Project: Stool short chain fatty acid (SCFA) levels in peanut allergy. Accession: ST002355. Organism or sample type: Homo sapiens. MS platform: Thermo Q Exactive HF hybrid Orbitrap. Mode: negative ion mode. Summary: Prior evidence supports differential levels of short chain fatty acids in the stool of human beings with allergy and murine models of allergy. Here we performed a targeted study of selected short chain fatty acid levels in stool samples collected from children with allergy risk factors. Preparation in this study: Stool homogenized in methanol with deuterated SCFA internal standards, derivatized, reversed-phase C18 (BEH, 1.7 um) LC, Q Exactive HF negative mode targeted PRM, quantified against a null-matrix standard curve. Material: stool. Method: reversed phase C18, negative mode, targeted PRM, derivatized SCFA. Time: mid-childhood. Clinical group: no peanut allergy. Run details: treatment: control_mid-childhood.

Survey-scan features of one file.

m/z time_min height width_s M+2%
285.2073 10.74 5.6e3 11 -
356.1622 10.74 5.0e3 1 -
411.8552 10.74 5.3e3 1 -
357.1558 10.75 1.0e4 4 -
152.0218 10.75 6.5e3 2 -
214.1072 10.75 5.3e3 7 -
255.1512 10.75 2.4e4 3 -
325.0806 10.75 2.0e4 6 -
171.8312 10.75 7.5e3 6 -
325.2861 10.76 1.3e4 3 -
286.9700 10.76 7.1e3 11 -
397.0905 10.76 1.4e4 3 -
288.9535 10.76 5.7e3 10 -
163.9406 10.76 5.6e3 4 -
292.8707 10.77 6.3e3 3 -
363.8696 10.77 5.9e3 10 -
174.9144 10.77 1.1e4 6 -
235.8617 10.77 8.4e3 6 -
335.1478 10.77 6.7e3 3 -
288.9007 10.77 5.8e3 12 -
164.0458 10.77 5.7e3 4 -
287.2230 10.78 7.1e3 6 -
265.0308 10.78 6.0e3 16 -
215.0922 10.78 5.5e3 10 -
423.1618 10.78 5.3e3 6 -
288.0937 10.78 1.0e4 3 -
296.1254 10.78 5.7e3 2 -
186.9137 10.78 5.1e3 5 -
347.0105 10.79 7.6e3 3 -
468.8971 10.79 5.5e3 6 -
339.9087 10.79 5.2e3 4 -
218.8535 10.79 5.1e3 7 -
315.1813 10.79 7.4e3 4 -
185.1177 10.79 6.9e3 10 -
297.0618 10.80 7.9e3 7 -
215.1649 10.80 7.4e3 4 -
338.1977 10.80 5.9e3 3 -
294.9854 10.80 6.4e3 18 -
439.1413 10.80 5.0e3 5 -
358.8613 10.81 6.3e3 5 -
235.9913 10.81 8.7e3 5 -
463.8963 10.81 7.8e3 15 -
456.1460 10.81 6.9e3 2 -
284.9248 10.81 6.4e3 14 -
329.2335 10.81 6.0e3 2 -
162.8926 10.81 5.9e3 25 -
444.8914 10.82 5.8e3 3 -
249.9049 10.82 5.7e3 6 -
445.1119 10.82 2.1e4 3 -
323.1505 10.82 1.5e4 4 -
171.8311 10.82 9.7e3 2 -
425.1622 10.82 7.5e3 4 -
248.0800 10.83 6.4e3 7 -
173.1176 10.83 5.6e3 3 -
325.2902 10.83 1.8e4 5 -
297.2454 10.83 1.5e4 4 -
174.9970 10.83 1.2e4 4 -
326.1338 10.83 5.6e3 1 -
359.1707 10.83 5.2e3 2 -
372.1396 10.84 5.9e3 3 -
482.2049 10.84 1.1e4 3 -
246.1638 10.84 5.5e3 15 -
369.8611 10.84 5.1e3 3 -
327.1445 10.85 1.2e4 4 -
218.9699 10.85 5.9e3 7 -
421.1727 10.85 5.7e3 6 -
184.8951 10.85 5.3e3 7 -
264.9094 10.85 5.3e3 4 -
473.1153 10.85 6.5e3 10 -
382.8616 10.85 6.1e3 10 -
225.9154 10.85 6.0e3 37 -
292.8707 10.85 5.1e3 2 -
325.0804 10.86 1.9e4 5 -
174.9143 10.86 1.1e4 5 -
417.1172 10.86 1.1e4 2 -
248.8999 10.86 6.1e3 6 -
183.0268 10.86 5.7e3 2 -
371.1901 10.86 5.0e3 2 -
483.3331 10.86 1.2e4 2 -
305.9178 10.86 6.0e3 4 -
191.1072 10.86 6.0e3 6 -
235.8612 10.87 8.3e3 4 -
282.9365 10.87 5.8e3 16 -
297.0613 10.87 1.9e4 4 -
449.1503 10.87 1.5e4 3 -
343.0798 10.87 7.9e3 2 -
360.8582 10.87 5.8e3 7 -
198.0788 10.87 5.3e3 4 -
299.0632 10.88 1.8e4 3 -
160.9146 10.88 6.1e3 13 -
345.9019 10.88 6.1e3 5 -
230.9087 10.88 5.8e3 4 -
274.0418 10.88 5.6e3 2 -
213.0223 10.88 5.6e3 3 -
329.1605 10.89 1.1e4 4 -
234.1579 10.89 7.1e3 11 -
255.1214 10.89 6.8e3 2 -
324.9427 10.89 5.6e3 5 -
423.1618 10.89 5.3e3 3 -
325.2889 10.89 1.8e4 4 -
272.0446 10.89 1.5e4 3 -
411.1338 10.89 5.0e3 2 -
171.8311 10.90 9.5e3 7 -
356.2293 10.90 7.2e3 2 -
323.9007 10.90 5.7e3 12 -
297.2447 10.90 2.4e4 4 -
351.1241 10.90 7.6e3 2 -
336.8562 10.90 7.2e3 5 -
305.1187 10.90 5.6e3 2 -
356.9242 10.90 5.6e3 3 -
243.1237 10.90 5.3e3 4 -
320.8713 10.91 6.0e3 7 -
237.8974 10.91 5.7e3 4 -
456.1460 10.91 5.1e3 6 -
341.1295 10.91 1.6e4 3 -
314.1109 10.91 9.6e3 2 -
188.9507 10.91 5.3e3 2 -
324.1396 10.92 2.5e4 2 -
229.1807 10.92 6.4e3 4 -
385.1695 10.92 1.5e4 5 -
287.2231 10.92 6.8e3 6 -
358.2450 10.92 6.6e3 2 -
369.9058 10.92 6.1e3 5 -
277.9066 10.92 5.4e3 6 -
468.8970 10.93 6.2e3 2 -
166.0138 10.93 5.3e3 1 -
393.1418 10.93 5.5e3 4 -
482.2050 10.93 6.7e3 2 -
437.8487 10.93 5.3e3 3 -
274.0472 10.93 5.2e3 2 -
262.8513 10.94 5.9e3 4 -
343.1398 10.94 6.1e3 2 -
196.8944 10.94 5.4e3 2 -
481.1461 10.95 1.1e4 2 -
213.0150 10.95 6.3e3 6 -
413.1586 10.95 2.4e4 3 -
358.8612 10.95 5.3e3 8 -
275.9062 10.95 5.1e3 6 -
333.1299 10.96 7.8e3 2 -
448.1382 10.96 1.9e4 3 -
458.8620 10.96 5.4e3 6 -
388.8590 10.96 5.0e3 5 -
